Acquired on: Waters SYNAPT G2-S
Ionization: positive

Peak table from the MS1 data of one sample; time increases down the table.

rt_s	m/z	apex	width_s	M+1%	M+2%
456	142.986	3.4e2	32	-	-
461	383.331	2.5e3	12	-	-
461	228.269	1.9e3	16	-	-
461	433.184	1.8e3	15	-	-
461	268.264	1.6e3	23	-	-
461	497.271	1.6e3	15	-	-
461	497.237	1.2e3	33	-	-
465	615.350	3.2e3	20	-	-
465	493.279	1.6e3	33	-	-
465	491.262	1.4e3	25	-	-
465	365.164	5.0e2	16	-	-
468	350.254	1.7e3	36	28	-
468	220.113	5.6e2	20	-	-
468	303.194	4.2e2	45	-	-
468	120.081	3.5e2	60	-	-
473	117.960	9.8e2	118	-	-
473	365.155	4.4e2	25	-	-
473	137.965	3.4e2	76	-	-
473	201.958	2.2e2	16	-	-
476	259.167	5.5e2	41	-	-
476	444.206	4.9e2	16	-	-
476	321.239	2.8e2	28	-	-
476	215.088	2.4e2	44	-	-
476	178.124	1.9e2	31	-	-
481	235.166	2.6e2	36	-	-
481	174.088	2.3e2	32	-	-
481	116.963	2.1e2	53	-	-
485	337.235	3.8e3	16	-	-
485	119.086	3.8e3	16	-	-
485	114.067	3.0e3	16	-	-
485	281.077	1.0e3	28	-	-
485	186.186	3.4e2	25	-	-
489	385.177	2.0e3	31	-	-
489	337.104	1.8e3	15	-	-
489	307.187	1.7e3	15	-	-
489	102.955	6.8e2	113	-	-
489	351.216	5.7e2	20	-	-
489	289.127	4.1e2	23	-	-
489	141.937	1.7e2	31	-	-
493	375.214	4.3e3	23	-	-
493	255.211	2.4e3	16	-	-
493	361.242	1.0e3	25	-	-
493	299.181	4.5e2	15	-	-
493	295.224	2.9e2	20	-	-
493	331.208	2.9e2	20	-	-
493	350.087	2.3e2	36	-	-
493	275.162	2.1e2	36	-	-
496	115.965	2.6e3	116	-	-
496	575.281	1.1e3	15	-	-
496	401.154	4.8e2	28	-	-
496	479.187	3.3e2	25	-	-
496	114.981	1.3e2	16	-	-
501	241.178	1.2e3	13	-	-
501	271.188	1.2e3	15	-	-
501	257.226	8.5e2	15	-	-
501	116.973	3.6e2	88	-	-
501	108.069	2.4e2	51	-	-
504	286.311	1.2e3	16	-	-
504	126.961	7.4e2	73	-	-
504	282.223	5.4e2	24	-	-
504	329.208	4.3e2	56	-	-
504	200.201	3.7e2	25	-	-
509	100.957	3.5e3	121	8	-
509	436.345	1.0e3	20	-	-
509	215.890	4.4e2	91	-	-
509	132.056	3.9e2	113	-	-
509	230.140	2.9e2	40	-	-
513	298.347	3.8e3	20	-	-
513	289.153	3.7e3	16	-	-
513	133.064	1.5e3	117	-	-
513	287.198	1.3e3	36	-	-
513	174.091	5.1e2	124	-	-
513	143.981	4.3e2	101	-	-
513	401.147	4.0e2	65	-	-
513	293.209	3.8e2	65	-	-
513	193.133	3.1e2	56	-	-
513	365.228	2.8e2	28	-	-
513	577.247	1.9e2	41	-	-
517	124.965	1.9e3	109	-	-
517	282.279	1.2e3	20	-	-
517	140.994	6.4e2	88	-	-
517	143.960	5.0e2	116	-	-
517	101.965	5.0e2	36	-	-
517	243.884	4.4e2	128	-	-
517	182.962	3.4e2	60	-	-
517	167.987	3.3e2	44	-	-
517	193.129	2.6e2	48	-	-
521	381.109	2.9e3	25	-	-
521	141.984	2.3e3	125	-	-
521	335.219	1.4e3	23	-	-
521	105.070	1.3e3	20	-	-
521	163.076	5.0e2	28	-	-
521	105.034	5.0e2	20	-	-
521	133.975	4.9e2	104	-	-
521	119.088	2.6e2	53	-	-
521	195.931	2.3e2	56	-	-
524	395.239	3.5e3	15	-	-
524	269.209	3.4e3	32	-	-
524	313.234	1.7e3	15	-	-
524	399.251	1.4e3	28	-	-
